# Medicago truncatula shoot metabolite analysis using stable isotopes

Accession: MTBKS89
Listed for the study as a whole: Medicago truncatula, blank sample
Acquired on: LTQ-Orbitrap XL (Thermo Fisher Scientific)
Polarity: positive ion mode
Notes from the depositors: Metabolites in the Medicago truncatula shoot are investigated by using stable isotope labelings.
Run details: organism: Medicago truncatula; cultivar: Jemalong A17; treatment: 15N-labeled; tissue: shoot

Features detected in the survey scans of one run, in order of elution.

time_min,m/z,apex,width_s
53.21,617.421,2.7e5,16
53.21,639.403,2.1e5,18
53.25,956.632,7.6e5,25
53.25,282.222,3.3e5,11
53.25,615.406,1.4e5,18
53.32,961.587,7.5e5,27
53.36,610.185,2.5e5,45
53.36,1072.310,2.3e5,77
53.48,829.509,5.3e5,19
53.48,824.553,5.0e5,21
53.60,679.550,2.0e5,32
53.64,787.535,1.3e5,21
53.68,788.611,1.3e5,27
53.71,571.507,1.8e5,21
53.75,570.510,1.2e5,21
53.79,827.493,6.5e5,12
53.79,822.538,1.5e5,16
53.91,799.525,3.5e5,21
53.98,813.493,1.6e5,51
54.04,822.601,1.2e5,27
54.18,775.537,2.1e5,35
54.28,335.259,1.3e5,37
54.57,256.264,2.7e5,16
54.84,982.648,1.2e5,23
54.88,806.543,5.8e5,28
54.88,789.516,1.7e5,28
55.01,846.653,1.3e5,27
55.11,679.550,1.7e5,150
55.18,1054.299,1.4e5,152
55.22,628.196,8.5e5,14
55.22,951.603,4.7e5,31
55.22,946.648,4.6e5,29
55.22,645.471,1.6e5,34
55.22,597.265,1.4e5,14
55.73,850.253,2.7e5,26
55.73,785.519,1.3e5,21
55.73,842.697,1.3e5,40
55.73,836.738,1.2e5,40
55.73,583.416,1.2e5,23
55.73,780.564,1.2e5,23
55.85,776.234,4.2e5,21
55.85,282.280,1.5e5,21
56.17,674.595,1.2e5,156
56.44,568.429,8.3e5,25
56.44,567.421,4.3e5,23
56.44,585.432,4.3e5,23
56.44,551.426,3.9e5,21
56.44,601.426,1.9e5,28
56.44,845.504,1.6e5,30
56.44,445.369,1.3e5,23
56.44,583.416,1.2e5,30
56.48,813.514,3.1e5,18
56.52,808.559,1.9e5,21
56.55,840.549,1.6e5,30
56.75,945.556,1.5e5,17
56.75,940.601,1.3e5,14
56.75,715.550,1.3e5,21
56.83,801.550,6.0e5,14
56.83,796.595,4.0e5,12
56.91,247.167,5.2e5,6
56.91,741.446,1.4e5,8
